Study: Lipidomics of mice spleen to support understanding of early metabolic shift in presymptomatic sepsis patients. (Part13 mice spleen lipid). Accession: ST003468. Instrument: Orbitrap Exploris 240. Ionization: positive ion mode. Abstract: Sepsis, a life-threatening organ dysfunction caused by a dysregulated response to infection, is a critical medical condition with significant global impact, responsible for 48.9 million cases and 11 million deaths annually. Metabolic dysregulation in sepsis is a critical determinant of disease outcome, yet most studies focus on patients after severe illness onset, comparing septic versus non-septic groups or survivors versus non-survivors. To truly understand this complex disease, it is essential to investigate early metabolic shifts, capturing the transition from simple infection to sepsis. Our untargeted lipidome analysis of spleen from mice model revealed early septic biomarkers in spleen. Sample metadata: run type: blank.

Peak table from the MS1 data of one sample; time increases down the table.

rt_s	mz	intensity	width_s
1155	821.604	8.2e4	9
1155	628.464	7.4e4	218
1155	491.309	7.3e4	35
1155	876.639	7.2e4	7
1155	691.506	6.6e4	57
1155	798.928	6.1e4	14
1155	300.202	4.7e4	7
1155	579.362	4.6e4	11
1155	480.426	7.1e4	133
1155	220.003	6.2e4	91
1155	865.529	5.2e4	22
1155	571.429	5.1e4	9
1156	856.637	1.0e5	12
1156	893.545	8.6e4	158
1156	775.689	7.3e4	145
1156	705.522	7.2e4	10
1156	788.577	6.4e4	9
1156	673.494	6.1e4	7
1157	759.232	1.1e5	5
1157	687.506	9.0e4	16
1157	755.553	7.7e4	20
1157	770.564	6.5e4	4
1157	1080.791	6.2e4	4
1157	321.264	5.6e4	238
1157	920.558	4.9e4	23
1157	232.092	4.9e4	40
1157	500.379	4.7e4	35
1157	652.412	4.7e4	11
1157	251.185	5.6e4	34
1157	745.456	5.1e4	16
1157	237.083	5.0e4	20
1157	795.584	4.9e4	4
1157	891.647	4.7e4	6
1158	767.562	7.9e4	29
1158	726.533	7.2e4	5
1158	695.522	6.7e4	9
1158	834.615	5.8e4	7
1158	1072.792	5.6e4	11
1158	333.300	4.9e4	37
1158	430.389	4.6e4	12
1159	953.582	6.1e4	7
1159	601.473	5.5e4	4
1159	700.520	7.5e4	9
1159	623.804	7.2e4	9
1159	911.664	7.0e4	6
1159	499.816	4.9e4	5
1159	1188.377	4.7e4	10
1160	661.495	7.4e4	186
1160	1076.763	6.7e4	118
1160	684.203	5.7e4	30
1160	779.577	5.7e4	10
1160	665.461	5.5e4	16
1160	220.039	5.4e4	41
1160	1159.858	5.0e4	6
1161	753.063	1.3e5	135
1161	543.842	6.5e4	72
1161	498.452	6.4e4	183
1161	267.003	5.4e4	9
1161	251.000	4.9e4	30
1161	762.561	1.4e5	12
1161	663.166	7.8e4	45
1161	788.681	7.4e4	32
1161	965.714	6.8e4	20
1161	587.868	5.8e4	18
1161	991.734	5.5e4	7
1161	614.448	4.9e4	4
1161	826.605	4.9e4	5
1161	624.472	4.7e4	11
1162	776.473	7.6e4	248
1162	659.480	5.9e4	12
1162	298.347	5.4e4	45
1162	1130.835	5.1e4	10
1162	673.414	4.9e4	9
1162	508.457	4.8e4	57
1163	745.548	1.1e5	12
1163	769.564	9.0e4	14
1163	934.681	6.4e4	14
1163	497.424	6.1e4	21
1163	804.087	5.3e4	5
1163	1101.814	5.1e4	8
1163	520.396	5.0e4	7
1163	895.335	7.9e4	6
1163	703.510	6.2e4	4
1163	206.894	5.4e4	12
1163	262.050	4.6e4	24
1164	840.625	1.1e5	32
1164	728.536	6.2e4	7
1164	719.536	5.8e4	17
1164	549.918	5.7e4	7
1165	869.147	1.2e5	83
1165	836.622	7.8e4	22
1165	894.661	7.1e4	26
1165	387.214	4.6e4	12
1166	897.667	1.1e5	115
1166	699.515	5.8e4	5
1166	732.446	5.2e4	20
1166	794.583	4.9e4	5
1166	659.514	4.6e4	16
1167	701.193	1.3e5	31
1167	755.553	6.6e4	9
